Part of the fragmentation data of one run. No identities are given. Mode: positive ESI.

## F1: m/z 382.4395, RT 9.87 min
<peaks>
130.169 : 11
147.117 : 13
159.125 : 18
161.030 : 13
171.115 : 15
190.122 : 12
238.126 : 13
280.945 : 11
282.189 : 14
284.288 : 10
296.107 : 14
323.157 : 12
324.326 : 34
338.278 : 12
341.250 : 12
343.177 : 12
380.342 : 11
382.440 : 100
</peaks>

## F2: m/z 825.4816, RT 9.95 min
<peaks>
87.102 : 16
146.984 : 28
184.071 : 100
185.087 : 23
186.082 : 19
206.057 : 18
207.061 : 15
286.308 : 15
305.982 : 86
306.979 : 23
599.486 : 15
725.541 : 17
754.552 : 16
756.562 : 14
763.488 : 21
766.572 : 16
823.554 : 18
825.478 : 46
</peaks>

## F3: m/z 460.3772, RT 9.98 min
<peaks>
86.094 : 9
168.071 : 9
176.110 : 9
178.179 : 8
204.105 : 9
243.215 : 9
256.127 : 12
291.115 : 9
333.209 : 9
342.239 : 8
351.316 : 9
357.209 : 8
362.363 : 8
418.333 : 37
418.414 : 8
419.327 : 41
457.348 : 8
460.376 : 100
</peaks>

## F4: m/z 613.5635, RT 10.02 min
<peaks>
101.080 : 18
104.104 : 15
108.855 : 15
119.061 : 16
124.080 : 13
126.070 : 17
162.913 : 13
163.136 : 14
176.065 : 13
180.116 : 13
184.888 : 14
282.303 : 13
336.329 : 14
372.023 : 18
439.433 : 14
457.394 : 13
459.348 : 13
613.563 : 100
</peaks>

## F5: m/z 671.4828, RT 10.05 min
<peaks>
120.969 : 21
132.118 : 26
133.091 : 22
145.072 : 24
199.134 : 26
236.246 : 25
237.170 : 22
264.270 : 23
271.293 : 28
273.156 : 22
283.264 : 28
309.193 : 23
311.268 : 22
342.047 : 25
543.527 : 22
667.625 : 23
669.459 : 26
671.490 : 100
</peaks>

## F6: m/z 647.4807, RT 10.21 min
<peaks>
184.076 : 36
192.109 : 14
211.079 : 16
264.265 : 19
304.270 : 14
304.294 : 14
309.203 : 18
309.270 : 16
335.215 : 22
335.243 : 13
338.231 : 12
339.284 : 15
365.228 : 13
510.483 : 12
627.496 : 11
645.469 : 64
645.604 : 13
647.487 : 100
</peaks>

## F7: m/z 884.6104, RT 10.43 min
<peaks>
132.102 : 10
133.087 : 10
140.913 : 11
155.011 : 9
175.130 : 8
301.266 : 10
305.982 : 21
325.092 : 10
512.846 : 12
593.411 : 8
647.499 : 8
788.633 : 8
796.490 : 10
881.488 : 10
881.703 : 10
881.814 : 8
882.497 : 9
884.608 : 100
</peaks>

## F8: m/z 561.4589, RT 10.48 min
<peaks>
194.025 : 14
219.169 : 14
270.250 : 16
280.262 : 13
310.304 : 25
322.315 : 15
406.331 : 20
428.249 : 13
437.472 : 13
460.374 : 14
485.361 : 17
519.418 : 27
521.426 : 15
559.387 : 17
559.442 : 20
559.515 : 74
559.575 : 17
561.460 : 100
</peaks>

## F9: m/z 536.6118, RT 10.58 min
<peaks>
124.092 : 11
155.137 : 11
256.268 : 13
265.270 : 15
270.319 : 12
281.300 : 12
282.280 : 100
283.279 : 21
296.334 : 11
299.311 : 16
300.327 : 12
336.815 : 11
363.185 : 11
408.800 : 15
426.697 : 12
477.342 : 12
533.193 : 11
536.614 : 36
</peaks>

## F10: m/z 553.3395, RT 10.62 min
<peaks>
54.004 : 14
86.097 : 13
99.121 : 14
111.120 : 16
168.220 : 12
172.120 : 13
282.275 : 24
282.311 : 13
354.085 : 13
415.315 : 14
497.280 : 39
498.276 : 36
511.381 : 20
532.553 : 13
550.624 : 100
550.687 : 21
551.387 : 14
551.632 : 74
</peaks>

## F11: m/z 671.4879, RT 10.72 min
<peaks>
99.087 : 11
127.099 : 12
144.100 : 11
235.249 : 10
261.258 : 13
283.261 : 10
299.301 : 10
313.314 : 13
339.287 : 13
343.071 : 10
389.233 : 13
401.128 : 10
452.463 : 10
543.538 : 10
664.949 : 12
668.691 : 11
669.485 : 13
671.487 : 100
</peaks>

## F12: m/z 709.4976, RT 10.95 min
<peaks>
81.032 : 18
111.119 : 15
152.102 : 16
161.129 : 16
175.067 : 17
184.075 : 29
185.082 : 15
223.131 : 18
260.165 : 17
283.262 : 22
312.298 : 16
516.019 : 15
560.524 : 15
641.509 : 100
642.516 : 29
644.533 : 25
649.520 : 15
707.504 : 28
</peaks>

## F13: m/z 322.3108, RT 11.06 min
<peaks>
65.025 : 10
97.053 : 13
107.087 : 7
110.065 : 7
124.074 : 9
126.068 : 7
138.086 : 7
152.087 : 7
152.134 : 7
198.118 : 7
237.091 : 7
251.128 : 10
264.171 : 9
278.124 : 8
293.171 : 7
305.180 : 8
320.175 : 7
322.310 : 100
</peaks>

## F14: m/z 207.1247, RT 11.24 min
<peaks>
91.057 : 12
95.066 : 18
107.062 : 12
121.072 : 12
123.073 : 11
125.079 : 11
128.060 : 12
131.056 : 13
133.061 : 11
134.077 : 14
147.091 : 14
148.085 : 13
149.091 : 13
150.066 : 100
151.101 : 12
165.094 : 19
173.073 : 12
189.142 : 15
</peaks>

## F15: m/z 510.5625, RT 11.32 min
<peaks>
95.084 : 14
97.064 : 13
121.083 : 13
132.078 : 14
211.999 : 14
222.179 : 13
226.251 : 12
255.287 : 13
256.266 : 16
264.268 : 16
282.322 : 30
284.297 : 16
486.293 : 13
492.544 : 38
508.551 : 93
508.581 : 72
508.655 : 14
510.560 : 100
</peaks>

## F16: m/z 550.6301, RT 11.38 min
<peaks>
102.076 : 14
162.053 : 12
175.852 : 13
190.018 : 13
208.893 : 14
212.233 : 12
237.217 : 13
254.294 : 18
281.266 : 13
282.315 : 19
292.226 : 12
398.113 : 12
435.273 : 14
454.331 : 13
478.982 : 12
488.658 : 12
534.503 : 14
550.634 : 100
</peaks>

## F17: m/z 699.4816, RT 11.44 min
<peaks>
120.971 : 12
126.101 : 12
136.061 : 13
136.122 : 14
163.000 : 13
184.073 : 100
199.146 : 13
222.959 : 11
247.215 : 12
247.240 : 12
270.319 : 12
311.288 : 20
349.154 : 12
431.225 : 13
439.296 : 14
625.497 : 11
630.477 : 16
669.481 : 34
</peaks>

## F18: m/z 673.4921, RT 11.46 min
<peaks>
111.116 : 26
145.058 : 30
149.055 : 25
149.096 : 27
149.130 : 28
177.113 : 25
190.023 : 24
233.223 : 24
251.239 : 37
274.221 : 25
308.254 : 31
326.264 : 35
435.280 : 70
495.432 : 33
590.472 : 43
659.490 : 59
671.481 : 30
673.496 : 100
</peaks>

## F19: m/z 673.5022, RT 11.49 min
<peaks>
89.061 : 22
106.049 : 23
122.912 : 25
137.135 : 38
145.062 : 25
216.927 : 24
251.237 : 30
280.264 : 26
298.277 : 24
308.256 : 100
309.261 : 76
395.284 : 30
396.301 : 25
413.306 : 39
435.288 : 55
659.491 : 25
670.618 : 38
673.499 : 47
</peaks>

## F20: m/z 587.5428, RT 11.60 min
<peaks>
90.975 : 16
184.983 : 17
185.985 : 13
194.016 : 13
226.955 : 12
231.031 : 14
233.023 : 14
260.995 : 13
268.822 : 14
277.217 : 15
311.948 : 13
369.352 : 12
436.455 : 13
490.517 : 13
530.964 : 16
542.449 : 16
585.466 : 12
587.543 : 100
</peaks>

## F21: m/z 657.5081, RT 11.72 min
<peaks>
89.061 : 16
145.059 : 39
187.098 : 16
191.146 : 19
203.138 : 17
249.973 : 24
323.352 : 16
338.283 : 16
380.441 : 16
390.864 : 18
489.788 : 17
589.539 : 17
593.576 : 16
598.443 : 17
601.531 : 24
655.479 : 21
655.662 : 19
657.515 : 100
</peaks>

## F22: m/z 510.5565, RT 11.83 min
<peaks>
90.977 : 14
126.973 : 14
177.046 : 12
205.042 : 12
231.270 : 12
256.260 : 20
308.325 : 14
319.091 : 12
342.262 : 16
354.337 : 12
371.158 : 12
382.992 : 14
448.291 : 14
451.374 : 13
464.515 : 18
465.518 : 12
508.570 : 100
510.560 : 77
</peaks>

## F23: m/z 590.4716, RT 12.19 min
<peaks>
134.016 : 16
144.082 : 16
147.013 : 17
158.962 : 22
177.110 : 16
230.986 : 15
291.164 : 15
324.229 : 15
348.245 : 19
350.331 : 15
352.339 : 13
377.095 : 13
421.344 : 14
445.326 : 13
484.528 : 14
587.540 : 54
588.551 : 35
590.471 : 100
</peaks>

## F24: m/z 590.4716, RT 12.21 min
<peaks>
158.958 : 18
201.158 : 18
226.958 : 15
264.282 : 15
290.933 : 14
308.287 : 15
309.335 : 14
337.966 : 14
348.251 : 24
349.256 : 30
350.245 : 17
419.310 : 17
477.517 : 15
570.424 : 16
587.485 : 15
587.541 : 54
588.546 : 26
590.470 : 100
</peaks>

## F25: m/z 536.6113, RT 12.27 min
<peaks>
99.042 : 13
134.021 : 12
254.274 : 11
278.246 : 13
281.298 : 12
282.277 : 39
282.329 : 16
283.281 : 17
284.305 : 19
284.346 : 12
322.168 : 14
322.979 : 11
336.365 : 15
337.383 : 12
395.774 : 11
520.403 : 12
534.484 : 11
536.611 : 100
</peaks>

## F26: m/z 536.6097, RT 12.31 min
<peaks>
123.119 : 10
125.138 : 10
147.016 : 10
161.010 : 12
224.248 : 9
230.977 : 10
240.968 : 9
254.278 : 12
265.220 : 9
282.278 : 43
283.171 : 11
283.273 : 17
290.154 : 12
298.998 : 10
299.307 : 11
450.383 : 11
494.583 : 9
536.612 : 100
</peaks>

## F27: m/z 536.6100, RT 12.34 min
<peaks>
95.049 : 14
174.013 : 15
176.067 : 23
223.098 : 13
233.811 : 20
254.281 : 13
258.275 : 15
264.268 : 17
281.298 : 18
282.280 : 42
283.283 : 27
284.286 : 15
299.305 : 19
336.361 : 23
382.419 : 18
493.426 : 17
519.510 : 15
536.611 : 100
</peaks>

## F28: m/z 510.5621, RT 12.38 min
<peaks>
117.059 : 13
128.953 : 13
132.077 : 13
189.159 : 16
195.010 : 14
254.245 : 34
254.285 : 19
255.248 : 16
257.266 : 15
258.277 : 26
282.280 : 23
282.316 : 22
283.282 : 19
321.913 : 14
492.548 : 15
493.551 : 15
508.583 : 43
510.561 : 100
</peaks>

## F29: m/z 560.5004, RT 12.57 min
<peaks>
97.077 : 12
104.009 : 11
166.089 : 11
236.044 : 9
239.053 : 10
260.955 : 10
280.255 : 13
297.287 : 11
309.280 : 10
311.178 : 13
315.188 : 10
368.186 : 10
482.981 : 10
517.423 : 11
538.432 : 11
557.395 : 10
558.557 : 11
560.505 : 100
</peaks>

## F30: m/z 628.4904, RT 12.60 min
<peaks>
94.021 : 8
152.009 : 9
158.965 : 7
167.072 : 7
239.906 : 8
313.279 : 13
314.278 : 7
337.275 : 14
355.299 : 8
398.223 : 7
426.130 : 7
428.719 : 8
537.572 : 8
560.502 : 100
561.508 : 45
562.504 : 13
585.495 : 7
625.570 : 7
</peaks>

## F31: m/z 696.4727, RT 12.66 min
<peaks>
109.064 : 9
178.124 : 12
181.047 : 9
252.264 : 9
283.264 : 11
283.311 : 9
308.271 : 8
312.303 : 8
342.792 : 9
365.082 : 9
494.980 : 9
560.498 : 100
560.591 : 13
561.499 : 48
561.570 : 21
562.112 : 8
562.507 : 15
639.488 : 9
</peaks>

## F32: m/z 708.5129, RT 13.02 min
<peaks>
184.074 : 15
439.201 : 11
476.974 : 7
495.267 : 56
496.272 : 15
551.331 : 100
552.334 : 28
553.331 : 18
607.393 : 87
607.458 : 7
608.396 : 39
609.398 : 23
640.499 : 6
663.453 : 82
664.460 : 36
666.470 : 8
689.380 : 7
708.514 : 10
</peaks>

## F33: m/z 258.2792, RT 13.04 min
<peaks>
94.069 : 16
106.064 : 12
113.074 : 13
124.090 : 15
131.044 : 13
131.066 : 10
133.050 : 13
146.058 : 10
147.068 : 33
150.125 : 13
160.078 : 11
169.879 : 13
175.064 : 100
176.123 : 12
178.094 : 12
188.073 : 31
204.105 : 14
227.052 : 11
</peaks>

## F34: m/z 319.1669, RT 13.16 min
<peaks>
107.061 : 8
123.057 : 8
148.088 : 7
172.063 : 8
176.120 : 7
185.093 : 8
187.100 : 7
198.099 : 8
212.105 : 8
213.113 : 17
237.117 : 11
238.109 : 11
250.114 : 7
278.141 : 20
280.149 : 9
303.131 : 7
304.132 : 12
319.166 : 100
</peaks>

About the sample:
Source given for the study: Homo sapiens
MS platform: maXis
Preparation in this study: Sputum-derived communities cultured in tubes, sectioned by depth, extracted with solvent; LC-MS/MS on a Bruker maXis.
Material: sputum culture section
Dataset: 3D WinCF Tubes
